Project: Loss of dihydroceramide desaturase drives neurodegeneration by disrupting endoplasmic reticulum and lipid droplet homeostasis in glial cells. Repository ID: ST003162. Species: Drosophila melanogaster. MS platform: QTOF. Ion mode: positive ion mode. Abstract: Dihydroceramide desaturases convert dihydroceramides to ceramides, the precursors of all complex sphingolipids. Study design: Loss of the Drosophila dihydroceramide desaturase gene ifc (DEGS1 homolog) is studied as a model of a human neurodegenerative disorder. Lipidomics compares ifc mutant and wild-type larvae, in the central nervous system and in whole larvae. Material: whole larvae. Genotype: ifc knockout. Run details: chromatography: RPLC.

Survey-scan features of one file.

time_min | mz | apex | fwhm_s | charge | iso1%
2.99 | 233.111 | 3.0e3 | 4 | - | -
2.99 | 191.179 | 2.4e3 | 6 | - | -
2.99 | 554.187 | 2.1e3 | 5 | - | -
2.99 | 355.242 | 1.8e3 | 6 | - | -
3.00 | 443.348 | 8.7e3 | 8 | - | -
3.00 | 615.494 | 6.6e3 | 4 | 1 | 39
3.00 | 59.060 | 2.5e3 | 7 | - | -
3.00 | 109.101 | 1.7e3 | 8 | - | -
3.00 | 445.291 | 1.5e3 | 6 | - | -
3.01 | 148.060 | 7.4e3 | 6 | - | -
3.01 | 226.253 | 5.7e3 | 5 | 1 | 18
3.01 | 415.314 | 4.3e3 | 7 | - | -
3.01 | 603.495 | 2.9e3 | 4 | 1 | 40
3.01 | 707.443 | 1.9e3 | 4 | 1 | 43
3.01 | 711.478 | 1.7e3 | 4 | - | -
3.01 | 731.534 | 1.7e3 | 7 | - | -
3.01 | 81.070 | 1.7e3 | 6 | - | -
3.02 | 429.333 | 6.0e3 | 7 | - | -
3.02 | 753.518 | 1.6e3 | 4 | - | -
3.02 | 571.540 | 1.4e3 | 4 | 1 | 46
3.03 | 414.297 | 8.1e3 | 6 | - | -
3.03 | 238.253 | 5.6e3 | 5 | 1 | 25
3.03 | 444.351 | 2.5e3 | 8 | 1 | 36
3.03 | 738.499 | 1.9e3 | 5 | 1 | 65
3.04 | 730.531 | 3.1e3 | 8 | - | -
3.04 | 212.237 | 2.0e3 | 5 | - | -
3.04 | 689.351 | 1.6e3 | 4 | 1 | 43
3.04 | 129.102 | 1.5e3 | 30 | - | -
3.04 | 617.507 | 1.4e3 | 5 | - | -
3.04 | 732.546 | 3.9e3 | 9 | 1 | 38
3.04 | 673.377 | 2.4e3 | 6 | 1 | 55
3.04 | 95.085 | 2.2e3 | 8 | - | -
3.05 | 553.277 | 6.4e3 | 5 | 1 | 32
3.05 | 571.288 | 2.7e3 | 5 | 1 | 31
3.05 | 518.324 | 2.7e3 | 4 | 1 | 33
3.05 | 752.516 | 2.3e3 | 5 | - | -
3.05 | 603.420 | 1.7e3 | 6 | 2 | 45
3.07 | 708.561 | 4.2e3 | 5 | 1 | 46
3.08 | 223.064 | 2.8e3 | 4 | - | -
3.09 | 111.075 | 2.1e3 | 7 | - | -
3.09 | 346.223 | 1.7e3 | 5 | - | -
3.09 | 581.407 | 1.5e3 | 6 | - | -
3.11 | 55.054 | 3.1e3 | 4 | - | -
3.12 | 550.359 | 1.7e3 | 7 | - | -
3.13 | 107.071 | 6.6e3 | 5 | - | -
3.13 | 298.347 | 4.9e3 | 5 | 1 | 25
3.13 | 113.060 | 3.9e3 | 6 | - | -
3.13 | 229.144 | 1.9e3 | 5 | - | -
3.14 | 201.111 | 3.9e3 | 5 | - | -
3.14 | 57.070 | 3.9e3 | 6 | - | -
3.14 | 261.133 | 3.9e3 | 4 | 1 | 20
3.14 | 564.396 | 3.8e3 | 8 | 1 | 31
3.14 | 101.096 | 3.4e3 | 5 | - | -
3.14 | 99.044 | 3.3e3 | 4 | - | -
3.14 | 83.085 | 2.2e3 | 6 | - | -
3.14 | 559.394 | 2.1e3 | 4 | 2 | 51
3.14 | 199.096 | 1.6e3 | 3 | - | -
3.14 | 333.227 | 1.6e3 | 4 | - | -
3.14 | 83.050 | 5.3e3 | 5 | - | -
3.14 | 272.259 | 2.7e3 | 5 | - | -
3.15 | 209.190 | 3.3e3 | 6 | - | -
3.15 | 444.351 | 2.6e3 | 7 | - | -
3.15 | 537.317 | 2.1e3 | 6 | - | -
3.15 | 90.062 | 1.7e3 | 4 | - | -
3.15 | 288.254 | 1.6e3 | 4 | - | -
3.16 | 191.179 | 4.9e3 | 4 | - | -
3.16 | 749.435 | 4.2e3 | 5 | 1 | 51
3.16 | 554.187 | 4.1e3 | 5 | 1 | 29
3.16 | 711.479 | 4.1e3 | 4 | 1 | 49
3.16 | 579.293 | 4.0e3 | 5 | 1 | 32
3.16 | 752.132 | 2.9e3 | 6 | 1 | 34
3.16 | 338.232 | 2.1e3 | 5 | 1 | 37
3.16 | 928.094 | 1.7e3 | 6 | 1 | 39
3.17 | 102.055 | 7.7e3 | 5 | - | -
3.17 | 337.274 | 7.7e3 | 5 | 1 | 26
3.17 | 396.311 | 5.8e3 | 10 | - | -
3.17 | 624.395 | 3.5e3 | 6 | 1 | 32
3.17 | 576.169 | 3.0e3 | 6 | - | -
3.17 | 121.101 | 1.8e3 | 6 | - | -
3.17 | 774.112 | 1.4e3 | 6 | - | -
3.18 | 85.028 | 9.1e3 | 5 | - | -
3.18 | 443.348 | 8.8e3 | 8 | - | -
3.18 | 429.333 | 7.7e3 | 8 | 1 | 30
3.18 | 597.303 | 7.2e3 | 5 | 1 | 31
3.18 | 619.285 | 2.8e3 | 5 | 1 | 34
3.18 | 445.291 | 1.6e3 | 6 | - | -
3.18 | 417.298 | 1.5e3 | 6 | - | -
3.18 | 537.883 | 1.4e3 | 5 | - | -
3.18 | 415.317 | 5.2e3 | 7 | 1 | 30
3.18 | 721.461 | 2.4e3 | 3 | 1 | 45
3.18 | 144.102 | 1.5e3 | 4 | - | -
3.19 | 730.149 | 2.5e3 | 6 | - | -
3.19 | 397.315 | 1.9e3 | 10 | - | -
3.19 | 502.313 | 1.8e3 | 7 | - | -
3.19 | 482.310 | 1.4e3 | 8 | - | -
3.20 | 344.243 | 6.9e3 | 5 | 1 | 25
3.20 | 366.226 | 3.0e3 | 5 | 1 | 25
3.21 | 382.199 | 1.7e3 | 5 | - | -
3.21 | 466.267 | 1.6e3 | 4 | 1 | 45
3.22 | 479.381 | 4.4e3 | 4 | 1 | 39
3.22 | 445.362 | 1.6e3 | 5 | - | -
3.23 | 515.367 | 2.3e3 | 5 | 2 | 69
3.23 | 244.263 | 1.5e3 | 7 | - | -
3.24 | 411.333 | 4.0e3 | 5 | 1 | 28
3.24 | 484.385 | 1.9e3 | 9 | 1 | 36
3.25 | 473.396 | 1.7e3 | 6 | - | -
3.26 | 316.321 | 2.1e3 | 5 | - | -
3.26 | 517.354 | 1.8e3 | 5 | 2 | 51
3.26 | 588.830 | 1.8e3 | 94 | - | -
3.26 | 968.672 | 1.5e3 | 5 | 1 | 55
3.26 | 493.856 | 1.5e3 | 5 | - | -
3.27 | 341.327 | 1.5e3 | 5 | - | -
3.28 | 518.324 | 4.2e3 | 5 | 1 | 36
3.28 | 413.251 | 3.3e3 | 5 | 1 | 29
3.28 | 492.389 | 2.8e3 | 4 | - | -
3.28 | 1118.160 | 1.5e3 | 7 | - | -
3.28 | 478.373 | 2.3e3 | 5 | - | -
3.28 | 111.075 | 1.7e3 | 25 | - | -
3.29 | 268.264 | 5.9e3 | 6 | 1 | 29
3.29 | 329.317 | 3.9e3 | 6 | 1 | 19
3.29 | 391.270 | 2.4e3 | 5 | - | -
3.29 | 387.322 | 1.6e3 | 4 | - | -
3.30 | 471.341 | 3.6e3 | 6 | 2 | 43
3.30 | 93.043 | 1.9e3 | 12 | - | -
3.31 | 495.342 | 2.5e3 | 5 | 2 | 67
3.32 | 924.646 | 1.9e3 | 5 | - | -
3.33 | 122.054 | 2.2e3 | 164 | - | -
3.33 | 247.219 | 2.1e3 | 4 | - | -
3.33 | 1118.257 | 1.4e3 | 8 | - | -
3.33 | 332.331 | 3.4e3 | 6 | 1 | 27
3.33 | 426.262 | 2.1e3 | 6 | 1 | 27
3.33 | 244.227 | 2.0e3 | 5 | - | -
3.33 | 282.279 | 1.8e3 | 6 | - | -
3.34 | 1016.597 | 1.5e3 | 16 | - | -
3.34 | 176.122 | 1.5e3 | 21 | - | -
3.35 | 928.621 | 2.9e3 | 5 | 1 | 52
3.35 | 880.620 | 2.6e3 | 5 | - | -
3.36 | 449.328 | 3.6e3 | 5 | 2 | 55
3.36 | 473.328 | 3.5e3 | 5 | 2 | 61
3.37 | 314.305 | 4.5e3 | 6 | 1 | 24
3.37 | 453.229 | 1.8e3 | 20 | - | -
3.37 | 165.055 | 1.4e3 | 7 | - | -
3.40 | 451.315 | 5.3e3 | 4 | 2 | 44
3.40 | 490.291 | 1.4e3 | 5 | - | -
3.41 | 836.594 | 3.4e3 | 5 | 1 | 62
3.41 | 382.259 | 1.8e3 | 6 | - | -
3.42 | 884.594 | 5.9e3 | 5 | 1 | 50
3.42 | 579.293 | 5.7e3 | 5 | 1 | 34
3.42 | 597.303 | 2.8e3 | 6 | 1 | 41
3.42 | 427.314 | 2.7e3 | 5 | 2 | 51
3.42 | 788.573 | 2.0e3 | 9 | - | -
3.42 | 113.060 | 1.5e3 | 5 | - | -
3.42 | 346.223 | 1.5e3 | 4 | - | -
3.43 | 258.279 | 4.5e3 | 6 | 1 | 28
3.46 | 105.954 | 5.4e3 | 201 | - | -
3.46 | 792.568 | 5.1e3 | 5 | 1 | 45
3.46 | 405.302 | 1.8e3 | 5 | 2 | 46
3.47 | 339.253 | 6.2e3 | 6 | 1 | 26
3.47 | 550.879 | 4.5e3 | 191 | - | -
3.47 | 429.302 | 3.4e3 | 5 | 2 | 60
3.47 | 790.588 | 2.8e3 | 10 | - | -
3.47 | 85.028 | 2.8e3 | 6 | - | -
3.48 | 379.257 | 5.2e3 | 5 | 1 | 27
3.48 | 357.275 | 7.2e3 | 6 | 1 | 27
3.48 | 458.395 | 3.5e3 | 5 | 1 | 34
3.48 | 395.232 | 2.4e3 | 5 | 1 | 40
3.48 | 444.380 | 1.5e3 | 6 | 1 | 43
3.50 | 343.259 | 3.0e3 | 5 | 1 | 32
3.50 | 616.821 | 2.0e3 | 22 | - | -
3.52 | 748.541 | 7.3e3 | 5 | 1 | 41
3.53 | 770.803 | 2.3e3 | 134 | - | -
3.54 | 1016.690 | 1.7e3 | 47 | - | -
3.56 | 946.767 | 1.8e3 | 135 | - | -
3.56 | 316.321 | 1.7e3 | 5 | - | -
3.56 | 200.201 | 1.5e3 | 5 | - | -
3.57 | 136.062 | 1.4e3 | 4 | - | -
3.58 | 704.516 | 9.3e3 | 5 | 1 | 40
3.58 | 492.282 | 8.2e3 | 6 | 1 | 31
3.58 | 448.244 | 1.5e3 | 5 | - | -
3.60 | 152.058 | 1.4e3 | 8 | - | -
3.61 | 170.117 | 1.7e3 | 16 | - | -
3.62 | 388.281 | 9.9e3 | 5 | 1 | 24
3.62 | 445.364 | 9.4e3 | 6 | 1 | 26
3.62 | 88.039 | 4.2e3 | 5 | - | -
3.62 | 326.233 | 3.8e3 | 5 | - | -
3.62 | 687.479 | 3.8e3 | 3 | 1 | 42
3.62 | 402.296 | 2.6e3 | 5 | - | -
3.62 | 59.060 | 2.3e3 | 4 | - | -
3.62 | 211.205 | 2.2e3 | 5 | - | -
3.62 | 740.130 | 2.2e3 | 6 | 1 | 38
3.62 | 417.333 | 2.2e3 | 6 | 1 | 36
3.62 | 542.184 | 2.2e3 | 6 | 1 | 36
3.62 | 609.271 | 1.9e3 | 5 | 1 | 39
3.62 | 365.264 | 1.9e3 | 24 | - | -
3.63 | 660.489 | 9.9e3 | 5 | 1 | 39
3.63 | 388.208 | 2.1e3 | 5 | 1 | 22
3.64 | 127.073 | 4.4e3 | 134 | - | -
3.64 | 459.307 | 3.0e3 | 6 | - | -
3.64 | 564.168 | 2.9e3 | 6 | 1 | 28
3.64 | 748.823 | 2.7e3 | 172 | - | -
3.64 | 411.358 | 1.6e3 | 8 | 1 | 33
3.64 | 403.313 | 1.5e3 | 5 | - | -
3.65 | 431.348 | 2.6e3 | 7 | - | -
3.65 | 123.091 | 1.9e3 | 20 | - | -
3.66 | 452.277 | 9.5e3 | 6 | 1 | 25
3.67 | 288.290 | 1.0e4 | 5 | 1 | 23
3.67 | 542.426 | 1.4e3 | 9 | 1 | 37
3.67 | 311.258 | 2.1e3 | 5 | - | -
3.67 | 340.320 | 2.0e3 | 5 | 1 | 29
3.67 | 370.294 | 1.4e3 | 9 | - | -
3.68 | 352.935 | 8.9e3 | 259 | - | -
3.69 | 267.172 | 2.2e3 | 5 | - | -
3.70 | 616.463 | 9.3e3 | 5 | 1 | 43
3.70 | 368.292 | 2.2e3 | 5 | - | -
3.71 | 98.984 | 3.0e3 | 15 | - | -
3.71 | 685.392 | 1.7e3 | 5 | 1 | 35
3.72 | 258.279 | 2.0e3 | 10 | - | -
3.72 | 418.307 | 4.1e3 | 5 | 1 | 27
3.73 | 516.307 | 3.8e3 | 5 | 1 | 25
3.73 | 85.076 | 2.7e3 | 214 | - | -
3.73 | 1016.600 | 1.5e3 | 14 | - | -
3.75 | 492.282 | 8.4e3 | 5 | 1 | 30
3.75 | 152.057 | 1.9e3 | 5 | - | -
3.75 | 341.230 | 1.6e3 | 20 | - | -
3.77 | 383.327 | 2.9e3 | 6 | 1 | 33
3.77 | 528.899 | 2.2e3 | 83 | - | -
3.77 | 318.300 | 1.9e3 | 6 | 1 | 26
3.77 | 572.437 | 8.3e3 | 5 | 1 | 32
3.77 | 641.367 | 2.1e3 | 5 | 1 | 38
3.77 | 726.842 | 2.1e3 | 107 | - | -
3.77 | 144.982 | 1.7e3 | 87 | - | -
3.79 | 370.260 | 4.5e3 | 14 | - | -
3.79 | 266.244 | 2.4e3 | 10 | - | -
3.80 | 392.241 | 1.9e3 | 11 | 1 | 28
3.80 | 395.257 | 1.6e3 | 15 | - | -
3.82 | 572.860 | 4.3e3 | 323 | - | -
3.83 | 443.381 | 2.4e3 | 6 | - | -
3.84 | 559.384 | 1.5e3 | 5 | 1 | 39
3.85 | 528.411 | 6.3e3 | 6 | 1 | 29
3.85 | 581.366 | 1.7e3 | 4 | 1 | 37
3.86 | 597.340 | 2.1e3 | 5 | - | -
3.86 | 846.614 | 1.4e3 | 10 | 1 | 47
3.87 | 455.384 | 2.5e3 | 10 | - | -
3.88 | 473.322 | 1.1e4 | 6 | 1 | 26
3.88 | 556.202 | 2.9e3 | 6 | 1 | 25
3.88 | 340.248 | 2.0e3 | 5 | - | -
3.89 | 715.510 | 9.1e3 | 4 | 1 | 41
3.89 | 416.312 | 8.2e3 | 4 | - | -
3.89 | 754.146 | 2.4e3 | 6 | 1 | 33
3.89 | 732.164 | 1.9e3 | 6 | - | -
3.89 | 211.205 | 1.9e3 | 5 | - | -
3.89 | 419.315 | 1.5e3 | 6 | - | -
3.89 | 383.290 | 1.5e3 | 7 | - | -
3.90 | 149.023 | 9.7e3 | 6 | 1 | 10
3.90 | 411.358 | 8.1e3 | 6 | 1 | 36
3.90 | 417.332 | 8.0e3 | 6 | 1 | 26
3.90 | 102.055 | 5.7e3 | 7 | - | -
3.90 | 279.159 | 4.3e3 | 7 | - | -
3.90 | 753.466 | 2.2e3 | 5 | 1 | 56
3.90 | 482.324 | 2.2e3 | 8 | 1 | 32
3.90 | 59.060 | 1.9e3 | 7 | - | -
3.90 | 848.629 | 1.7e3 | 12 | 1 | 51
3.91 | 205.086 | 1.5e3 | 5 | - | -
3.91 | 930.107 | 1.4e3 | 6 | 1 | 45
3.92 | 578.184 | 2.4e3 | 7 | 1 | 30
3.92 | 484.385 | 4.4e3 | 6 | 1 | 29
3.92 | 553.314 | 2.4e3 | 5 | 1 | 37
3.92 | 537.340 | 1.7e3 | 7 | - | -
3.93 | 515.358 | 2.6e3 | 6 | 1 | 39
3.93 | 311.258 | 1.9e3 | 5 | - | -
3.94 | 474.259 | 2.2e3 | 5 | 1 | 30
3.94 | 650.220 | 1.5e3 | 5 | 1 | 30
3.96 | 652.426 | 5.6e3 | 6 | 1 | 39
3.97 | 374.915 | 5.3e3 | 389 | - | -
4.01 | 493.314 | 4.5e3 | 5 | - | -
4.01 | 509.287 | 3.1e3 | 5 | 1 | 26
4.01 | 440.359 | 3.7e3 | 6 | - | -
4.02 | 471.332 | 4.6e3 | 6 | 1 | 32
4.04 | 370.260 | 3.2e3 | 7 | 1 | 30
4.04 | 476.289 | 2.3e3 | 5 | 1 | 38
4.06 | 924.787 | 1.7e3 | 141 | - | -
4.06 | 502.317 | 1.7e3 | 6 | 1 | 34
4.07 | 465.261 | 3.1e3 | 5 | 1 | 37
4.07 | 315.181 | 2.5e3 | 5 | - | -
4.08 | 449.287 | 7.4e3 | 6 | 1 | 32
4.08 | 528.426 | 2.8e3 | 4 | - | -
4.09 | 427.307 | 6.3e3 | 6 | 1 | 26
4.09 | 396.332 | 4.2e3 | 6 | - | -
4.09 | 514.409 | 1.7e3 | 6 | - | -
4.10 | 395.270 | 1.9e3 | 4 | - | -
4.11 | 369.257 | 4.4e3 | 52 | - | -
4.14 | 555.293 | 5.0e3 | 6 | 1 | 28
4.15 | 484.400 | 6.3e3 | 5 | 1 | 34
4.15 | 478.293 | 5.7e3 | 6 | 1 | 27
4.15 | 421.235 | 2.4e3 | 5 | 1 | 37
4.15 | 573.304 | 2.2e3 | 5 | 1 | 33
4.16 | 383.280 | 7.7e3 | 6 | 1 | 32
4.16 | 470.384 | 6.4e3 | 5 | 1 | 31
4.16 | 405.261 | 8.8e3 | 6 | - | -
4.16 | 352.306 | 5.1e3 | 7 | - | -
4.16 | 271.154 | 4.9e3 | 5 | 1 | 24
4.16 | 456.369 | 1.8e3 | 6 | 1 | 30
4.17 | 581.309 | 5.6e3 | 6 | - | -
4.17 | 152.059 | 1.6e3 | 3 | - | -
4.17 | 335.280 | 1.5e3 | 7 | - | -
4.18 | 599.319 | 6.0e3 | 6 | 1 | 38
4.18 | 482.324 | 5.9e3 | 6 | 1 | 29
4.19 | 621.300 | 2.5e3 | 6 | 1 | 32
4.20 | 339.290 | 7.9e3 | 7 | 1 | 28
4.20 | 582.312 | 1.7e3 | 6 | - | -
4.21 | 227.128 | 4.5e3 | 5 | 1 | 14
4.21 | 371.198 | 4.4e3 | 5 | 1 | 24
4.21 | 476.288 | 2.3e3 | 6 | - | -
4.21 | 508.339 | 1.4e3 | 6 | - | -
4.22 | 524.298 | 4.8e3 | 6 | 1 | 33
4.22 | 440.373 | 1.9e3 | 6 | 1 | 28
4.23 | 426.358 | 3.1e3 | 5 | 1 | 32
4.23 | 361.235 | 2.7e3 | 5 | 1 | 35
4.23 | 437.374 | 2.1e3 | 6 | - | -
4.24 | 291.253 | 2.7e3 | 6 | - | -
4.24 | 390.883 | 1.6e3 | 124 | - | -
4.25 | 308.280 | 4.0e3 | 6 | 1 | 20
4.25 | 397.292 | 2.9e3 | 10 | - | -
4.25 | 151.096 | 1.7e3 | 6 | - | -
4.26 | 412.342 | 8.8e3 | 6 | - | -
4.26 | 239.967 | 2.8e3 | 146 | - | -
4.27 | 355.284 | 5.8e3 | 6 | - | -
4.27 | 373.297 | 4.4e3 | 6 | 1 | 28
4.27 | 417.332 | 3.8e3 | 7 | 1 | 27
4.27 | 312.254 | 1.6e3 | 6 | - | -
4.28 | 390.321 | 5.1e3 | 6 | 1 | 27
4.28 | 411.251 | 4.1e3 | 7 | - | -
4.28 | 247.227 | 2.4e3 | 5 | - | -
4.28 | 460.399 | 2.3e3 | 7 | 1 | 31
4.28 | 281.249 | 1.5e3 | 10 | 1 | 29
4.29 | 107.071 | 1.5e3 | 5 | - | -
4.30 | 474.415 | 3.8e3 | 9 | 1 | 36
4.31 | 148.061 | 2.2e3 | 6 | - | -
4.32 | 789.523 | 1.7e3 | 5 | 1 | 64
4.33 | 471.379 | 4.9e3 | 5 | 1 | 37
4.33 | 443.348 | 2.3e3 | 6 | - | -
4.34 | 428.312 | 6.4e3 | 6 | 1 | 30
4.34 | 413.347 | 2.9e3 | 12 | - | -
4.35 | 457.363 | 3.6e3 | 5 | 1 | 35
4.37 | 330.337 | 4.9e3 | 6 | 1 | 26
4.42 | 591.284 | 5.1e3 | 6 | 1 | 37
4.45 | 394.307 | 6.0e3 | 6 | 1 | 32
4.48 | 392.280 | 2.3e3 | 5 | 1 | 32
4.49 | 326.378 | 6.5e3 | 6 | 1 | 25
4.50 | 389.112 | 8.1e3 | 6 | 1 | 43
4.50 | 223.064 | 5.7e3 | 6 | 1 | 26
4.50 | 411.094 | 3.8e3 | 5 | 1 | 44
4.50 | 207.032 | 2.8e3 | 5 | 1 | 23
4.50 | 149.045 | 2.2e3 | 6 | - | -
4.50 | 297.083 | 5.2e3 | 5 | 1 | 32
4.50 | 427.068 | 3.8e3 | 5 | 1 | 30
4.50 | 281.052 | 2.0e3 | 5 | 1 | 27
4.51 | 371.102 | 2.5e3 | 5 | - | -
4.51 | 600.323 | 2.2e3 | 6 | - | -
4.52 | 284.295 | 1.7e3 | 6 | - | -
4.52 | 339.290 | 1.6e3 | 8 | - | -
4.53 | 394.258 | 1.7e3 | 12 | - | -
4.54 | 599.319 | 6.5e3 | 5 | - | -
4.54 | 455.385 | 2.3e3 | 4 | 1 | 39
4.55 | 372.275 | 2.7e3 | 11 | - | -
4.55 | 411.250 | 1.7e3 | 6 | - | -
4.55 | 373.296 | 1.6e3 | 5 | 1 | 33
4.56 | 666.442 | 5.7e3 | 5 | 1 | 37
4.56 | 395.275 | 4.9e3 | 6 | 1 | 31
4.56 | 621.300 | 3.5e3 | 6 | - | -
4.56 | 390.321 | 1.4e3 | 6 | - | -
4.57 | 508.339 | 3.0e3 | 6 | 1 | 27
4.57 | 355.284 | 1.7e3 | 6 | - | -
4.59 | 524.298 | 8.5e3 | 5 | 1 | 28
4.59 | 355.242 | 3.2e3 | 51 | - | -
4.60 | 123.089 | 1.4e3 | 5 | - | -
4.65 | 372.347 | 3.1e3 | 5 | 1 | 29
4.65 | 394.330 | 1.4e3 | 5 | - | -
4.66 | 424.343 | 4.6e3 | 12 | - | -
4.69 | 562.316 | 1.8e3 | 6 | 1 | 55
4.69 | 300.290 | 1.8e3 | 6 | - | -
4.70 | 489.227 | 9.8e3 | 5 | 1 | 31
4.70 | 590.348 | 8.0e3 | 5 | 1 | 45
4.70 | 506.254 | 7.8e3 | 5 | 1 | 30
4.70 | 576.332 | 6.9e3 | 6 | 1 | 49
4.70 | 425.347 | 1.7e3 | 10 | - | -
4.73 | 397.292 | 1.4e3 | 6 | - | -
4.74 | 236.903 | 1.4e3 | 76 | - | -
4.75 | 595.317 | 2.9e3 | 6 | 1 | 32
4.75 | 412.865 | 2.0e3 | 251 | - | -
4.75 | 85.028 | 2.6e3 | 6 | - | -
4.75 | 411.251 | 2.3e3 | 6 | - | -
4.75 | 373.296 | 1.8e3 | 5 | 1 | 36
4.76 | 395.276 | 7.3e3 | 7 | 1 | 24
4.76 | 390.322 | 3.6e3 | 5 | 1 | 31
4.76 | 355.285 | 1.9e3 | 6 | 1 | 36
4.76 | 573.409 | 1.6e3 | 7 | 2 | 71
4.77 | 474.414 | 1.6e3 | 6 | 1 | 40
4.78 | 341.269 | 6.3e3 | 7 | 1 | 25
4.80 | 372.275 | 3.1e3 | 6 | - | -
